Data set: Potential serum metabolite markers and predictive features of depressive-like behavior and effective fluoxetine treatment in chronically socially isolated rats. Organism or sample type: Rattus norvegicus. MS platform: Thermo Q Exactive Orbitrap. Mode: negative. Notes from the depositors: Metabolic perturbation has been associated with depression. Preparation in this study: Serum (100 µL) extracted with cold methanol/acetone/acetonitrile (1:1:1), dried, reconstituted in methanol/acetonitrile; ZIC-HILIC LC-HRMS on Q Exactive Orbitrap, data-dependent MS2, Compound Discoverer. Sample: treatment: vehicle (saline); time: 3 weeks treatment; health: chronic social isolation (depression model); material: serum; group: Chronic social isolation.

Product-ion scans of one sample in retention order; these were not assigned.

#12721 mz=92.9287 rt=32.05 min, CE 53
65.0144 / 100 | 79.9999 / 61 | 81.9190 / 65 | 92.9286 / 71.

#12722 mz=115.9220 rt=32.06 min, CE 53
53.6125 / 97 | 59.1577 / 96 | 60.9007 / 89 | 75.8886 / 100 | 82.5350 / 90 | 104.6411 / 92.

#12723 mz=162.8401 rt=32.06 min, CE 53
53.0732 / 85 | 59.2267 / 86 | 62.9260 / 90 | 66.4208 / 100 | 79.6393 / 87.

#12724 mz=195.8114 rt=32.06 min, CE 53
64.0050 / 35 | 112.8520 / 38 | 160.8440 / 100 | 166.0162 / 40 | 188.0061 / 41.

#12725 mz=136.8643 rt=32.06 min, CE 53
73.3073 / 74 | 73.7177 / 65 | 76.8364 / 58 | 83.7862 / 64 | 93.0352 / 91 | 102.8571 / 79 | 129.2856 / 85 | 136.8637 / 100.

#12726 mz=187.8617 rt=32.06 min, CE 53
54.2810 / 83 | 69.6701 / 99 | 91.9760 / 93 | 105.7595 / 96 | 119.9926 / 100 | 126.0467 / 100.

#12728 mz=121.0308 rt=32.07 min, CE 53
50.8259 / 83 | 64.5096 / 82 | 92.4437 / 93 | 96.5430 / 93 | 113.7225 / 100.

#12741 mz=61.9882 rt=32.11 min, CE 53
61.9882 / 100.

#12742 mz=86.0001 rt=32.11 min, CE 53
52.8169 / 28 | 62.9853 / 27 | 65.7669 / 29 | 86.0002 / 100.

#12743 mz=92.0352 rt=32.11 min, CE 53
56.8589 / 29 | 73.9424 / 35 | 85.1395 / 37 | 89.6316 / 35 | 92.0351 / 100.

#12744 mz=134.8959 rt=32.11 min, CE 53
50.9309 / 25 | 54.0517 / 33 | 99.9269 / 60 | 134.8963 / 100.

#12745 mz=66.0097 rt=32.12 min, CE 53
53.8545 / 6 | 61.2757 / 5 | 66.0098 / 100.

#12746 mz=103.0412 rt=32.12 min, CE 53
72.6078 / 100.

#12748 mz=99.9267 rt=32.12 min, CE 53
51.1312 / 42 | 54.2497 / 38 | 63.7319 / 34 | 70.0976 / 38 | 74.8224 / 38 | 83.9628 / 50 | 94.8078 / 47 | 99.9268 / 100.

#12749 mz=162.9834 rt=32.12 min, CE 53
61.9882 / 100 | 71.0593 / 79 | 98.1241 / 78.

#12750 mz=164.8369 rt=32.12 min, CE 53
51.7440 / 66 | 54.8697 / 76 | 55.6643 / 71 | 84.0962 / 98 | 85.0859 / 84 | 93.9427 / 100 | 109.3148 / 97 | 128.4837 / 89.

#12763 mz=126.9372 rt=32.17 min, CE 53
54.5451 / 75 | 59.7972 / 89 | 66.0715 / 84 | 66.6313 / 83 | 67.4402 / 82 | 82.9469 / 100.

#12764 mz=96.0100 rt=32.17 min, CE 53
50.1539 / 76 | 51.6158 / 69 | 55.0459 / 54 | 66.2722 / 64 | 68.0141 / 100 | 85.8399 / 82.

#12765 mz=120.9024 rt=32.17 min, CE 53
51.3855 / 83 | 53.2325 / 98 | 109.3050 / 100 | 116.3194 / 97.

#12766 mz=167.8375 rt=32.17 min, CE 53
50.1257 / 58 | 50.9880 / 63 | 51.9040 / 48 | 53.4904 / 57 | 61.1206 / 83 | 67.4288 / 53 | 80.1296 / 62 | 112.6193 / 63 | 117.4172 / 63 | 132.8687 / 100 | 145.3942 / 63.

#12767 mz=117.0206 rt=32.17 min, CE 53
51.0795 / 14 | 57.3748 / 20 | 65.8208 / 17 | 69.6858 / 18 | 83.4255 / 18 | 92.6361 / 18 | 99.9267 / 100 | 104.1546 / 22.

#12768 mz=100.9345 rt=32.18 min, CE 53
65.9162 / 68 | 82.0154 / 69 | 84.0460 / 64 | 91.9751 / 100.

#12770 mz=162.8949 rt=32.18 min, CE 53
91.9738 / 96 | 101.1295 / 92 | 137.8266 / 88 | 150.1722 / 100.

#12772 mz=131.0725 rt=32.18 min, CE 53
56.0428 / 70 | 59.9341 / 81 | 85.9183 / 77 | 91.0873 / 84 | 124.8662 / 100 | 126.8852 / 96.

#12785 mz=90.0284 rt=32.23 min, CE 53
63.5025 / 22 | 69.8027 / 22 | 70.2100 / 22 | 90.0285 / 100.

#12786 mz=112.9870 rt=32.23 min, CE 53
50.2530 / 20 | 56.3162 / 20 | 62.1176 / 19 | 67.4116 / 18 | 68.9958 / 100 | 78.7125 / 19 | 91.0863 / 18.

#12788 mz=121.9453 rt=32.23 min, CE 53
50.9515 / 16 | 61.0746 / 15 | 61.9884 / 100 | 111.8821 / 20.

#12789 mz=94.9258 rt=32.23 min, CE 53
64.4677 / 69 | 80.7516 / 100 | 86.1560 / 81.

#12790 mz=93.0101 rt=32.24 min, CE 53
52.4765 / 45 | 52.5537 / 45 | 53.0294 / 44 | 65.0144 / 43 | 67.5961 / 39 | 93.0101 / 100.

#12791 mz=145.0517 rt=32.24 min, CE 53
60.5066 / 84 | 65.4088 / 87 | 93.8909 / 100 | 123.3317 / 93.

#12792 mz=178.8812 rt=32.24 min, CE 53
57.9755 / 100 | 83.8435 / 51 | 117.1541 / 57 | 126.3455 / 52 | 146.9211 / 57.

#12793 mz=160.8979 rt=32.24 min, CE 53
53.3175 / 72 | 57.3443 / 77 | 58.4727 / 66 | 113.2591 / 74 | 159.1379 / 100.

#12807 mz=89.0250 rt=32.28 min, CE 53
55.0624 / 1 | 71.0139 / 2 | 87.0092 / 2 | 89.0250 / 100.

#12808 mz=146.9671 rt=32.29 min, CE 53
61.9883 / 100.

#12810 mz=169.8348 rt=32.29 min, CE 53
59.0142 / 44 | 60.9373 / 45 | 80.0991 / 54 | 134.8669 / 100.

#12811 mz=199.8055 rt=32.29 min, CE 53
51.6135 / 65 | 55.0419 / 65 | 55.7313 / 62 | 56.2886 / 66 | 89.4547 / 75 | 163.6158 / 100.

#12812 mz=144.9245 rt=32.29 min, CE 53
51.6776 / 83 | 64.6086 / 93 | 71.3585 / 92 | 71.9099 / 83 | 79.0965 / 100.

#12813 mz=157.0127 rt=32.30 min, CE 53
50.0889 / 78 | 152.7482 / 89 | 153.1360 / 100.

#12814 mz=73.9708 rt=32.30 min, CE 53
56.7077 / 86 | 59.5145 / 100 | 62.5588 / 92.

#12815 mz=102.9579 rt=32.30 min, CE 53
59.6177 / 82 | 60.1128 / 97 | 61.8517 / 94 | 87.7886 / 100.
